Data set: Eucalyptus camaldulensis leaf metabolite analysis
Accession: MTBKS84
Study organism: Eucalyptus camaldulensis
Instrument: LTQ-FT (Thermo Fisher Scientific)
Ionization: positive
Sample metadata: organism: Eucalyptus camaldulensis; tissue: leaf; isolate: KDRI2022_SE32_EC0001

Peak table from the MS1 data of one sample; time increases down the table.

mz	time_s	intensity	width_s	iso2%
609.293	302	1.2e6	8	-
609.268	302	1.5e5	8	-
609.282	306	1.6e5	21	-
265.016	308	3.6e5	7	32
280.993	308	8.1e4	8	-
265.011	309	8.7e4	7	36
265.017	311	2.5e5	4	-
274.874	336	1.0e5	13	-
510.784	336	9.4e4	9	-
290.847	342	9.3e4	13	-
381.080	351	1.1e5	17	-
705.187	362	3.1e5	9	7
505.177	362	1.6e5	13	-
814.285	363	7.1e5	12	12
814.239	363	2.5e5	9	8
564.214	363	1.9e5	9	-
689.212	363	1.8e5	14	11
814.268	363	1.6e5	9	-
351.069	369	1.2e5	8	-
335.095	369	1.1e5	8	-
652.231	373	4.8e5	9	5
527.159	373	3.5e5	11	-
543.133	373	2.6e5	11	7
1031.331	373	1.9e5	13	-
1047.304	373	1.2e5	8	-
1156.402	373	9.2e4	11	-
522.204	376	4.3e5	13	3
685.241	376	2.9e5	10	6
681.232	376	2.3e5	8	-
1026.375	376	1.9e5	8	14
667.231	378	1.0e5	12	-
343.124	378	9.3e4	16	-
376.038	378	8.1e4	15	-
519.179	380	2.3e5	8	-
378.036	380	9.3e4	16	-
360.150	382	8.2e5	14	3
432.208	382	9.4e4	9	-
325.113	384	2.8e5	10	-
381.080	384	1.8e5	20	7
360.152	385	8.3e5	6	3
360.141	385	1.5e5	20	-
1044.386	390	1.4e5	18	14
458.187	390	1.4e5	9	-
360.151	392	6.6e5	15	-
707.223	392	3.7e5	19	6
702.268	392	2.8e5	20	7
1049.341	392	9.1e4	14	11
365.106	394	3.3e5	21	3
378.036	394	1.1e5	24	-
360.155	394	7.9e4	12	-
235.181	396	8.1e4	44	-
291.130	415	2.2e5	8	-
497.148	417	4.8e5	7	-
492.193	417	4.3e5	7	-
475.166	417	1.8e5	7	-
316.114	417	1.2e5	19	-
662.215	421	5.9e5	8	-
667.170	421	2.6e5	8	-
662.185	421	9.6e4	8	-
664.117	422	8.5e4	6	-
308.091	424	6.8e5	5	-
308.085	424	1.4e5	5	-
952.274	424	1.3e5	5	-
340.124	424	9.2e4	9	-
291.105	425	1.1e5	7	-
286.150	425	9.9e4	7	-
500.104	429	1.3e5	9	-
376.038	431	1.2e5	58	-
378.036	440	1.3e5	99	-
235.181	450	9.4e4	51	-
376.038	475	1.1e5	23	-
235.181	493	9.1e4	43	-
376.040	540	1.1e5	7	101
308.091	579	3.0e5	6	-
376.038	584	1.0e5	28	-
376.038	612	8.6e4	27	-
376.038	618	9.0e4	12	-
376.038	639	9.1e4	34	-
376.040	658	8.4e4	8	-
376.040	669	8.1e4	8	-
376.038	698	1.1e5	11	-
376.038	715	1.1e5	17	-
378.036	731	1.1e5	109	-
235.181	759	8.4e4	16	-
539.159	762	1.3e5	10	-
534.204	762	8.6e4	10	-
376.038	796	9.9e4	40	-
376.038	809	1.1e5	9	-
378.035	814	1.1e5	23	-
378.036	832	1.1e5	51	-
335.131	839	8.8e4	13	-
376.038	849	1.0e5	27	-
575.258	871	2.1e5	12	-
464.202	871	2.0e5	13	-
353.147	871	1.1e5	12	-
376.039	873	1.1e5	17	-
467.211	873	1.1e5	13	-
300.166	890	3.9e5	8	-
300.166	893	3.1e5	6	-
305.121	903	6.6e5	8	3
302.112	903	7.8e4	11	-
305.121	905	1.1e6	15	2
582.298	905	4.8e5	8	4
584.245	905	1.7e5	7	-
443.179	905	1.5e5	9	-
655.241	905	1.3e5	13	-
565.271	905	1.2e5	8	-
649.225	905	1.1e5	9	-
302.113	905	1.0e5	9	-
587.254	906	8.3e5	9	4
300.166	906	7.6e5	12	-
301.169	906	9.4e4	12	-
305.114	908	2.0e5	16	-
300.159	908	1.8e5	13	-
305.118	908	7.9e4	16	22
300.167	913	1.9e5	6	-
376.038	927	1.2e5	21	-
235.181	932	7.9e4	28	-
376.038	941	9.8e4	6	-
378.036	944	1.1e5	51	-
275.111	944	7.9e4	6	-
379.158	958	1.1e5	7	-
376.038	972	1.0e5	8	-
235.181	972	7.9e4	32	-
668.111	975	9.6e4	17	5
379.158	976	2.1e5	11	-
376.038	976	1.1e5	18	-
668.110	1001	1.1e5	13	4
235.181	1015	8.9e4	37	-
378.036	1019	1.3e5	57	-
404.153	1028	8.5e4	7	-
382.171	1030	1.4e5	13	-
378.036	1038	1.3e5	78	5
376.038	1038	1.2e5	46	-
235.181	1048	8.7e4	11	-
376.038	1087	1.2e5	24	-
378.037	1101	1.0e5	5	-
314.181	1102	9.4e5	9	-
615.285	1105	5.5e5	11	5
610.329	1105	4.8e5	8	3
319.129	1105	2.4e5	13	2
314.174	1105	2.3e5	13	-
320.140	1105	1.5e5	13	-
297.155	1105	1.4e5	11	-
314.185	1105	1.4e5	9	9
593.303	1105	1.3e5	8	-
464.202	1105	1.1e5	7	-
314.178	1105	1.0e5	13	-
615.258	1105	8.8e4	9	-
610.303	1105	8.1e4	9	-
315.185	1106	1.2e5	12	-
612.277	1106	1.1e5	8	-
316.128	1106	8.9e4	11	-
314.181	1107	8.9e5	11	1
319.136	1109	9.6e5	15	2
376.038	1128	1.1e5	22	-
802.112	1128	9.3e4	28	8
657.071	1140	8.1e4	16	6
652.116	1140	7.9e4	16	-
378.036	1156	1.4e5	33	-
376.038	1156	1.3e5	22	-
235.181	1156	1.1e5	46	-
376.038	1171	1.2e5	11	-
235.181	1171	8.8e4	15	-
376.038	1179	1.2e5	8	-
235.181	1179	8.4e4	8	-
376.038	1185	1.2e5	14	-
235.181	1187	8.7e4	7	-
373.113	1195	8.4e4	20	-
376.038	1210	1.5e5	18	96
376.038	1238	1.3e5	21	-
235.181	1242	9.4e4	8	-
376.039	1245	1.4e5	11	-
635.089	1245	9.2e4	26	5
205.096	1249	1.5e5	15	-
839.180	1251	1.1e5	10	-
205.097	1253	3.5e5	11	-
205.094	1253	1.6e5	13	-
989.176	1255	1.8e5	17	12
235.180	1270	1.1e5	10	-
376.038	1272	1.3e5	25	-
235.181	1288	1.2e5	51	-
462.234	1300	8.1e4	8	-
235.181	1305	8.7e4	8	-
467.189	1305	8.0e4	10	-
386.202	1306	1.1e5	10	-
391.158	1306	9.7e4	10	-
357.152	1308	9.9e4	12	-
376.038	1314	1.2e5	25	-
376.040	1325	1.2e5	9	-
235.181	1334	7.9e4	7	-
371.168	1340	2.1e5	11	2
366.213	1340	1.1e5	9	-
331.175	1340	9.6e4	9	-
235.181	1356	1.0e5	7	-
376.038	1363	1.5e5	12	-
366.212	1363	1.1e5	8	-
235.181	1365	8.3e4	9	-
366.213	1367	1.9e5	7	-
697.366	1367	1.1e5	8	12
